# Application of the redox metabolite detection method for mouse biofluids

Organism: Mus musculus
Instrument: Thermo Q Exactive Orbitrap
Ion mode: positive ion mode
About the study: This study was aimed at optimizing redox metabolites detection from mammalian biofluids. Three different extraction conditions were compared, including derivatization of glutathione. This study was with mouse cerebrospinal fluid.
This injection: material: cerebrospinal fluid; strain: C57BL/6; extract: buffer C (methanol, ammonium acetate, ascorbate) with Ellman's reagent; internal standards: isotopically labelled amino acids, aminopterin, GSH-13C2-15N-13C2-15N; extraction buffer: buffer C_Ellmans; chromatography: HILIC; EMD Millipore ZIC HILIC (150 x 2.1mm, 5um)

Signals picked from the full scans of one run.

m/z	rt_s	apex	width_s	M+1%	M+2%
141.006	492	3.3e4	28	-	-
235.092	492	3.2e4	9	-	-
278.247	492	2.7e4	48	-	-
665.465	492	2.7e4	46	-	-
354.285	492	2.5e4	15	-	-
167.081	492	2.4e4	62	-	-
280.162	492	2.3e4	22	-	-
154.050	492	2.3e4	10	-	-
902.814	492	1.9e4	18	-	-
188.129	493	2.9e4	13	-	-
131.107	493	2.9e4	72	-	-
208.133	493	2.8e4	30	-	-
158.081	493	2.7e4	19	-	-
183.162	495	9.1e4	15	-	-
181.008	495	8.3e4	24	-	-
168.077	495	5.1e4	18	-	-
300.165	495	3.6e4	21	-	-
172.141	495	2.8e4	27	-	-
234.149	495	2.7e4	49	-	-
185.159	496	3.9e4	8	-	-
211.169	496	3.6e4	244	-	-
553.015	498	4.6e4	24	-	-
333.299	498	2.8e4	20	-	-
211.180	498	2.6e4	22	-	-
158.117	498	2.5e4	27	-	-
293.063	498	2.2e4	9	-	-
276.144	499	9.4e4	15	-	-
233.063	499	4.9e4	20	-	-
214.253	499	2.7e4	39	-	-
658.508	499	2.5e4	17	-	-
417.238	499	2.4e4	18	-	-
326.378	499	2.4e4	9	-	-
256.175	499	2.3e4	9	-	-
309.041	499	2.2e4	11	-	-
236.998	501	1.2e5	135	-	-
141.051	501	8.8e4	45	-	-
203.183	501	5.2e4	70	-	-
169.133	501	4.5e4	79	-	-
685.202	501	3.2e4	57	-	-
251.033	501	2.0e4	15	-	-
126.055	502	2.4e4	39	-	-
425.364	502	2.3e4	20	-	-
116.071	502	2.2e4	15	-	-
284.331	502	2.2e4	30	-	-
175.112	502	1.9e4	11	-	-
226.180	504	8.1e4	285	-	-
262.128	504	5.3e4	11	-	-
229.235	504	3.7e4	197	-	-
317.149	504	3.2e4	40	-	-
236.014	504	3.0e4	23	-	-
131.086	504	2.3e4	19	-	-
164.067	505	1.2e5	35	-	-
380.241	505	5.7e4	279	-	-
372.065	505	5.4e4	44	-	-
362.211	505	4.1e4	165	-	-
233.174	505	3.9e4	342	-	-
238.180	505	3.2e4	59	-	-
185.154	505	2.2e4	11	-	-
138.055	507	2.8e4	23	-	-
109.101	507	2.7e4	92	-	-
406.132	507	2.6e4	11	-	-
251.070	507	2.3e4	22	-	-
752.513	507	2.3e4	14	-	-
312.362	508	2.8e4	35	-	-
138.091	508	2.7e4	40	-	-
99.055	508	2.4e4	17	-	-
426.209	508	2.3e4	26	-	-
181.122	508	2.2e4	12	-	-
156.987	510	8.0e4	36	-	-
243.965	510	4.0e4	30	-	-
305.303	510	2.7e4	17	-	-
314.146	510	2.3e4	28	-	-
248.112	511	9.1e4	14	-	-
128.953	511	7.0e4	24	-	-
314.084	511	5.1e4	12	-	-
174.087	511	5.0e4	20	-	-
708.487	511	4.8e4	55	-	-
241.129	511	3.8e4	14	-	-
162.998	511	3.6e4	114	-	-
134.081	511	3.2e4	8	-	-
760.218	511	3.0e4	27	-	-
189.148	511	2.8e4	14	-	-
358.201	511	2.7e4	23	-	-
496.420	511	2.7e4	9	-	-
148.097	511	2.7e4	14	-	-
499.205	511	2.5e4	9	-	-
254.175	511	2.4e4	12	-	-
144.175	511	2.3e4	15	-	-
210.112	511	2.0e4	17	-	-
582.988	513	3.9e4	27	-	-
549.412	513	3.4e4	20	-	-
203.223	513	3.3e4	39	-	-
364.342	513	2.7e4	23	-	-
229.199	513	2.6e4	23	-	-
336.105	513	2.4e4	12	-	-
521.381	514	7.6e4	45	-	-
626.978	514	4.3e4	26	-	-
198.112	514	3.9e4	155	-	-
193.008	514	3.9e4	30	-	-
287.221	514	3.7e4	41	-	-
336.016	514	3.2e4	29	-	-
279.047	514	2.9e4	12	-	-
275.258	514	2.9e4	20	-	-
232.030	514	2.7e4	6	-	-
384.253	514	2.6e4	18	-	-
166.046	514	2.3e4	24	-	-
231.058	516	6.9e4	36	-	-
226.159	516	3.4e4	240	-	-
233.076	516	3.2e4	22	-	-
124.024	516	2.7e4	14	-	-
219.026	516	2.6e4	9	-	-
123.080	516	2.5e4	27	-	-
169.086	516	2.1e4	9	-	-
268.190	516	2.0e4	18	-	-
250.051	517	7.8e4	63	-	-
186.160	517	5.8e4	57	-	-
333.098	517	5.7e4	12	-	-
255.058	517	4.6e4	30	-	-
814.931	517	4.3e4	11	-	-
128.070	517	3.3e4	52	-	-
332.005	517	2.6e4	17	-	-
326.377	517	2.3e4	20	-	-
291.252	517	2.1e4	12	-	-
146.081	519	7.5e4	18	-	-
191.102	519	7.3e4	15	-	-
247.139	519	6.9e4	17	-	-
495.074	519	4.0e4	14	-	-
229.043	519	3.8e4	49	-	-
429.963	519	3.0e4	14	-	-
213.048	519	2.7e4	17	-	-
408.368	519	2.3e4	35	-	-
354.077	520	6.0e4	17	-	-
82.014	520	5.0e4	60	-	-
441.406	520	4.6e4	15	-	-
172.097	520	3.5e4	17	-	-
333.066	520	3.4e4	21	-	-
385.064	520	2.3e4	9	-	-
120.044	522	1.1e5	11	-	-
211.019	522	1.0e5	17	-	-
222.112	522	3.6e4	35	-	-
181.028	522	3.4e4	20	-	-
160.120	522	2.8e4	123	-	-
519.140	522	2.8e4	9	-	-
193.122	522	2.6e4	32	-	-
164.128	522	2.6e4	23	-	-
302.070	523	1.0e5	23	-	-
261.120	523	8.8e4	30	-	-
165.051	523	8.1e4	23	-	-
385.003	523	6.5e4	21	-	-
440.921	523	5.8e4	8	-	-
457.157	523	4.6e4	27	-	-
117.139	523	3.9e4	78	-	-
204.032	523	3.8e4	8	-	-
180.978	523	3.6e4	14	-	-
306.300	523	3.1e4	69	-	-
469.017	523	2.9e4	48	-	-
176.080	525	7.7e4	13	-	-
110.290	525	7.6e4	16	-	-
390.105	525	6.4e4	18	-	-
351.158	525	5.8e4	11	-	-
178.058	525	5.7e4	15	-	-
154.134	525	5.3e4	51	-	-
407.075	525	4.3e4	14	-	-
115.075	525	3.8e4	38	-	-
332.999	525	3.4e4	158	-	-
311.135	525	3.4e4	8	-	-
350.038	525	3.2e4	17	-	-
306.029	526	1.2e5	20	-	-
97.991	526	1.2e5	51	-	-
476.394	526	1.0e5	42	35	-
652.250	526	1.0e5	15	24	-
322.999	526	6.0e4	15	-	-
386.146	526	5.4e4	18	-	-
167.107	526	4.9e4	64	-	-
158.081	526	4.9e4	28	-	-
140.002	526	4.7e4	21	-	-
400.305	526	4.3e4	57	-	-
125.038	526	3.7e4	46	-	-
184.045	526	3.0e4	17	-	-
186.185	526	2.6e4	35	-	-
572.232	528	9.0e4	7	-	-
187.070	528	8.2e4	10	-	-
167.092	528	4.9e4	16	-	-
124.041	528	3.7e4	35	-	-
300.201	528	2.8e4	24	-	-
220.182	528	2.6e4	18	-	-
101.107	529	5.6e4	51	-	-
435.012	529	5.4e4	6	-	-
145.170	529	5.0e4	78	-	-
131.118	529	3.9e4	60	-	-
130.086	529	3.6e4	6	-	-
395.049	531	9.6e4	9	-	-
493.349	531	8.4e4	36	-	-
189.037	531	7.1e4	15	-	-
556.441	531	4.5e4	13	-	-
117.082	531	4.0e4	6	-	-
422.337	531	3.8e4	67	-	-
219.134	531	3.7e4	12	-	-
88.060	531	3.1e4	7	-	-
571.082	532	1.1e5	12	-	-
107.065	532	8.1e4	19	-	-
78.067	532	7.9e4	18	-	-
117.076	532	7.9e4	16	-	-
157.074	532	7.5e4	15	-	-
132.083	532	6.0e4	15	-	-
335.094	532	5.8e4	21	-	-
557.246	532	4.7e4	38	-	-
708.486	532	4.6e4	10	-	-
418.009	532	4.5e4	7	-	-
235.969	532	4.4e4	9	-	-
219.026	532	4.3e4	10	-	-
100.024	532	3.9e4	44	-	-
116.107	532	3.6e4	96	-	-
75.093	532	3.5e4	84	-	-
280.104	532	3.2e4	10	-	-
255.145	534	1.2e5	12	-	-
403.044	534	1.1e5	13	-	-
397.022	534	1.1e5	9	-	-
86.060	534	8.0e4	48	-	-
380.972	534	7.0e4	12	-	-
555.103	534	6.5e4	9	-	-
581.053	534	6.0e4	7	-	-
246.001	534	5.9e4	24	-	-
132.036	534	5.2e4	18	-	-
178.071	534	4.5e4	22	-	-
215.016	534	3.1e4	12	-	-
381.118	535	8.2e4	15	-	-
175.043	535	6.4e4	99	-	-
165.095	535	6.1e4	9	-	-
405.020	535	5.8e4	7	-	-
398.049	535	4.5e4	7	-	-
265.085	535	4.3e4	10	-	-
233.063	535	3.9e4	12	-	-
287.221	535	3.3e4	9	-	-
465.047	537	6.9e4	12	-	-
238.092	537	5.6e4	10	-	-
317.149	537	5.0e4	18	-	-
150.128	537	4.9e4	39	-	-
474.004	537	4.4e4	7	-	-
284.079	537	3.6e4	6	-	-
360.977	537	3.2e4	12	-	-
407.981	537	3.0e4	7	-	-
237.018	537	3.0e4	9	-	-
377.068	537	2.6e4	6	-	-
351.055	538	1.2e5	22	-	-
594.993	538	9.7e4	4	-	-
292.972	538	8.1e4	24	-	-
450.933	538	7.8e4	10	-	-
278.086	538	5.2e4	16	-	-
226.159	538	4.5e4	13	-	-
309.129	538	3.9e4	10	-	-
164.055	538	3.9e4	13	-	-
138.055	538	3.4e4	9	-	-
612.181	538	2.9e4	19	-	-
394.078	540	1.2e5	24	-	-
291.068	540	5.9e4	9	-	-
208.081	540	5.7e4	15	-	-
199.095	540	5.0e4	15	-	-
170.092	540	4.7e4	18	-	-
479.032	540	4.6e4	22	-	-
417.042	541	8.5e4	22	-	-
399.033	541	6.1e4	24	-	-
439.034	541	5.2e4	22	-	-
574.037	541	4.7e4	18	-	-
247.128	541	4.2e4	9	-	-
266.086	543	4.8e4	9	-	-
432.044	543	4.4e4	28	-	-
196.013	544	1.1e5	18	-	-
282.063	544	7.3e4	33	-	-
324.092	544	6.1e4	16	-	-
233.113	544	6.0e4	9	-	-
424.052	544	5.9e4	16	-	-
216.993	544	3.9e4	13	-	-
276.039	545	1.2e5	15	54	-
288.021	545	1.1e5	10	-	-
342.139	545	1.1e5	4	-	-
460.019	545	1.0e5	24	-	-
411.032	545	1.0e5	16	-	-
389.011	545	9.9e4	25	-	-
206.066	545	9.3e4	15	-	-
415.042	545	9.1e4	105	-	-
368.550	545	9.1e4	13	-	-
322.076	545	8.2e4	13	-	-
222.097	545	8.0e4	24	-	-
115.039	545	7.4e4	13	-	-
326.095	545	7.3e4	12	-	-
97.028	545	7.1e4	16	-	-
566.060	545	7.0e4	25	-	-
219.047	545	5.6e4	12	-	-
417.009	545	5.6e4	15	-	-
391.045	545	5.6e4	22	-	-
217.032	545	5.6e4	12	-	-
405.118	545	5.5e4	12	-	-
286.044	545	5.4e4	15	-	-
553.998	545	4.9e4	18	-	-
468.547	545	4.8e4	15	-	-
464.053	545	4.5e4	10	-	-
733.085	545	4.4e4	12	-	-
118.086	545	4.3e4	9	-	-
453.030	545	4.1e4	6	-	-
253.179	545	3.6e4	147	-	-
128.018	545	3.0e4	16	-	-
348.070	547	1.1e5	10	-	-
507.035	547	1.0e5	12	-	-
467.548	547	9.5e4	16	-	-
217.129	547	9.5e4	15	-	-
314.011	547	7.4e4	31	-	-
735.089	547	7.0e4	18	-	-
593.041	547	6.5e4	12	-	-
379.531	547	6.3e4	12	-	-
418.064	547	6.2e4	31	-	-
413.037	547	5.6e4	9	-	-
258.045	547	5.5e4	33	-	-
324.022	547	5.4e4	10	-	-
414.527	547	5.4e4	7	-	-
128.034	547	5.3e4	33	-	-
460.057	547	4.6e4	10	-	-
374.031	547	3.8e4	16	-	-
111.055	547	3.8e4	12	-	-
169.086	547	3.7e4	10	-	-
395.011	547	3.2e4	18	-	-
685.201	547	2.9e4	33	-	-
400.015	548	1.0e5	24	-	-
516.032	548	8.1e4	9	-	-
340.000	548	4.9e4	12	-	-
645.033	548	4.8e4	18	-	-
442.537	548	4.2e4	10	-	-
99.055	548	3.7e4	12	-	-
147.086	550	1.0e5	21	-	-
304.113	550	6.3e4	12	-	-
500.054	550	6.1e4	16	-	-
350.528	550	5.8e4	10	-	-
367.550	550	5.7e4	7	-	-
153.091	550	5.0e4	33	-	-
355.038	550	4.3e4	9	-	-
571.042	550	3.4e4	12	-	-
177.087	550	3.2e4	22	-	-
377.028	551	1.1e5	22	-	-
130.058	551	1.0e5	18	-	-
258.519	551	9.4e4	6	-	-
272.043	551	8.7e4	18	-	-
130.040	551	8.2e4	15	-	-
430.064	551	7.9e4	13	-	-
789.020	551	6.2e4	21	-	-
475.037	551	6.0e4	21	-	-
224.076	551	5.5e4	18	-	-
354.975	551	5.1e4	25	-	-
486.071	551	4.7e4	12	-	-
415.059	553	9.7e4	30	-	-
744.089	553	8.8e4	21	-	-
751.062	553	8.4e4	18	-	-
369.085	553	7.7e4	18	-	-
457.157	553	6.6e4	19	-	-
315.011	553	6.3e4	19	-	-
471.104	553	6.3e4	42	-	-
456.060	553	5.4e4	18	-	-
327.077	553	4.7e4	30	-	-
103.955	553	3.9e4	51	-	-
222.112	553	3.5e4	9	-	-
80.049	553	3.3e4	9	-	-
773.043	554	7.3e4	19	-	-
569.053	554	5.8e4	24	-	-
367.149	554	5.8e4	18	-	-
139.112	554	5.5e4	18	-	-
390.010	554	5.1e4	12	-	-
229.235	554	4.9e4	30	-	-
154.050	554	4.1e4	36	-	-
758.219	554	4.0e4	22	-	-
182.190	554	3.9e4	100	-	-
138.055	554	3.9e4	55	-	-
111.117	554	3.7e4	49	-	-
315.019	554	3.7e4	13	-	-
252.123	554	3.3e4	57	-	-
220.177	554	3.2e4	31	-	-
91.769	554	3.0e4	10	-	-
240.035	556	8.3e4	31	-	-
283.059	556	7.0e4	28	-	-
232.996	556	5.8e4	30	-	-
136.062	556	5.7e4	34	-	-
102.091	556	5.2e4	34	-	-
404.012	556	4.8e4	12	-	-
445.119	556	4.1e4	16	-	-
178.122	556	3.4e4	54	-	-
448.349	556	2.6e4	18	-	-
112.039	557	8.4e4	25	-	-
162.099	557	5.4e4	46	-	-
237.018	557	4.6e4	25	-	-
174.992	557	4.6e4	67	-	-
580.044	557	4.3e4	15	-	-
156.138	557	4.2e4	68	-	-
294.227	557	4.0e4	39	-	-
149.060	557	4.0e4	28	-	-
150.027	557	3.9e4	46	-	-
217.107	557	3.4e4	13	-	-
178.035	557	3.1e4	47	-	-
473.102	557	3.1e4	16	-	-
214.986	559	1.0e5	30	-	-
297.039	559	7.3e4	30	-	-
85.052	559	6.4e4	12	-	-
249.108	559	5.7e4	25	-	-
